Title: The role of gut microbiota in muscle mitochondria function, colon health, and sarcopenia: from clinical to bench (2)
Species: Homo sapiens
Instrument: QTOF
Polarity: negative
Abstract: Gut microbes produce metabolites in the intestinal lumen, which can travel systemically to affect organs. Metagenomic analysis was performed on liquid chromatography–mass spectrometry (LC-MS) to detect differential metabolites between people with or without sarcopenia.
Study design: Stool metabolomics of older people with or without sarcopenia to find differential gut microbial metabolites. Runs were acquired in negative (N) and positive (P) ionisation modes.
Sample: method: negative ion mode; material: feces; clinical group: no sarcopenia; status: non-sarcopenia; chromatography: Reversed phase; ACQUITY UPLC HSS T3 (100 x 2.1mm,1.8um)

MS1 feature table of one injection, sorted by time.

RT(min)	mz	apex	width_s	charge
12.59	197.930	4.8e2	17	-
12.59	170.910	2.7e2	7	-
12.60	198.907	1.1e3	17	-
12.60	179.841	8.4e2	12	-
12.60	249.978	3.8e2	6	-
12.61	125.874	7.4e2	11	-
12.61	201.889	4.4e2	9	-
12.61	983.989	3.9e2	16	-
12.61	184.884	3.1e2	6	-
12.62	255.860	3.7e2	10	-
12.62	157.863	3.5e2	6	-
12.63	223.848	8.3e2	12	-
12.64	181.937	4.8e2	4	-
12.67	152.918	5.1e2	17	-
12.67	257.924	4.7e2	23	-
12.67	200.945	3.7e2	40	-
12.70	374.805	7.0e2	19	-
12.70	118.942	4.1e2	19	-
12.71	150.938	7.7e2	24	-
12.71	265.919	3.8e2	12	-
12.71	294.891	3.6e2	9	-
12.71	271.835	3.2e2	14	-
12.71	179.882	1.2e3	13	-
12.71	450.789	4.7e2	12	-
12.71	250.846	4.3e2	14	-
12.71	1036.992	3.0e2	11	-
12.72	178.952	1.1e3	25	-
12.72	178.963	7.1e2	10	-
12.72	196.885	6.5e2	13	-
12.72	368.789	6.3e2	20	-
12.72	488.739	3.7e2	15	-
12.73	151.887	1.3e3	20	-
12.73	115.921	5.1e2	12	-
12.74	183.877	5.1e2	40	-
12.74	209.902	2.9e2	14	-
12.75	352.823	1.0e3	20	-
12.75	195.877	3.3e2	11	-
12.76	503.701	5.5e2	19	-
12.76	259.839	4.1e2	7	-
12.76	234.871	3.3e2	14	-
12.76	270.829	1.0e3	26	-
12.76	384.760	4.7e2	20	-
12.76	358.839	2.7e2	8	-
12.76	472.770	2.7e2	10	-
12.77	346.814	5.3e2	17	-
12.77	80.957	3.2e2	9	-
12.78	243.844	6.5e2	19	-
12.78	367.788	5.8e2	20	-
12.78	196.925	4.4e2	20	-
12.78	390.773	3.6e2	20	-
12.80	336.857	6.8e2	20	-
12.81	218.886	5.5e2	20	-
12.81	212.901	4.3e2	18	-
12.81	406.743	2.9e2	10	-
12.82	248.845	6.3e2	23	-
12.82	329.841	6.0e2	37	-
12.82	249.839	4.5e2	13	-
12.82	218.905	4.4e2	16	-
12.82	245.843	4.2e2	14	-
12.83	287.831	4.9e2	28	-
12.84	345.808	3.9e2	13	-
12.88	389.769	6.8e2	21	-
12.90	314.874	6.4e2	20	-
12.90	514.892	2.9e2	6	-
12.91	238.888	6.5e2	21	-
12.91	87.926	5.4e2	22	-
12.91	194.886	3.3e2	4	-
12.91	1036.991	3.2e2	14	-
12.92	405.828	3.6e2	29	-
12.92	260.873	3.2e2	7	-
12.93	198.808	3.4e2	9	-
12.93	96.792	2.7e2	3	-
12.94	272.828	3.6e2	17	-
12.96	203.858	5.0e2	61	-
12.96	172.881	4.2e2	6	-
12.98	983.990	2.5e2	3	-
13.01	265.918	3.4e2	10	-
13.01	275.824	3.0e2	4	-
13.02	272.829	2.7e2	7	-
13.04	245.843	3.8e2	5	-
13.04	145.862	2.7e2	3	-
13.05	305.880	2.4e2	3	-
13.06	180.831	4.1e2	51	-
13.06	181.938	3.8e2	7	-
13.08	514.891	3.4e2	8	-
13.10	118.942	2.6e2	7	-
13.10	245.864	7.4e2	31	-
13.12	185.875	4.4e2	19	-
13.14	257.819	4.1e2	38	-
13.15	198.907	3.8e2	8	-
13.15	226.824	3.4e2	26	-
13.19	223.822	3.6e2	32	-
13.20	305.797	5.6e2	36	-
13.23	1036.992	3.2e2	12	-
13.25	207.968	3.6e2	3	-
13.26	181.938	4.0e2	7	-
13.29	172.881	3.6e2	18	-
13.30	246.871	2.6e2	4	-
13.33	197.764	4.3e2	4	-
13.33	208.930	3.8e2	4	-
13.34	514.891	3.5e2	9	-
13.35	226.825	2.3e2	6	-
13.36	245.866	7.1e2	11	-
13.38	181.938	3.8e2	2	-
13.38	955.968	2.8e2	6	-
13.41	217.860	3.1e2	11	-
13.42	157.863	4.5e2	68	-
13.42	180.831	3.3e2	10	-
13.44	200.946	2.9e2	3	-
13.45	195.906	3.2e2	17	-
13.45	146.939	2.9e2	5	-
13.47	514.892	3.0e2	5	-
13.49	255.821	4.2e2	23	-
13.50	208.931	3.7e2	12	-
13.50	223.821	3.0e2	2	-
13.50	955.969	2.5e2	3	-
13.50	172.881	3.1e2	5	-
13.50	113.989	2.7e2	4	-
13.51	267.939	3.9e2	6	-
13.52	123.901	2.4e2	3	-
13.53	305.797	3.3e2	7	-
13.54	124.891	4.5e2	48	-
13.54	168.913	3.8e2	6	-
13.55	223.822	3.2e2	3	-
13.55	246.871	2.8e2	5	-
13.56	178.964	2.8e2	4	-
13.56	220.856	2.2e2	4	-
13.58	268.952	2.6e2	10	-
13.60	181.938	3.4e2	6	-
13.64	139.873	3.9e2	8	-
13.66	195.907	3.8e2	16	-
13.69	59.015	3.7e2	25	-
13.69	223.821	2.8e2	6	-
13.70	204.863	3.1e2	6	-
13.70	217.860	2.6e2	11	-
13.71	129.936	2.9e2	5	-
13.71	292.896	2.8e2	5	-
13.71	255.860	2.5e2	3	-
13.72	245.867	7.1e2	15	-
13.73	267.937	3.7e2	11	-
13.73	162.806	3.7e2	7	-
13.77	208.930	4.0e2	16	-
13.77	203.858	3.2e2	2	-
13.78	194.956	4.3e2	10	-
13.80	330.748	2.7e2	2	-
13.81	267.940	4.0e2	6	-
13.81	139.872	2.7e2	6	-
13.81	255.232	2.3e2	3	-
13.83	145.967	2.8e2	3	-
13.83	159.861	2.7e2	4	-
13.84	217.860	3.1e2	10	-
13.86	143.991	4.0e2	5	-
13.87	204.863	3.2e2	4	-
13.87	115.041	3.2e2	5	-
13.87	250.981	3.1e2	2	-
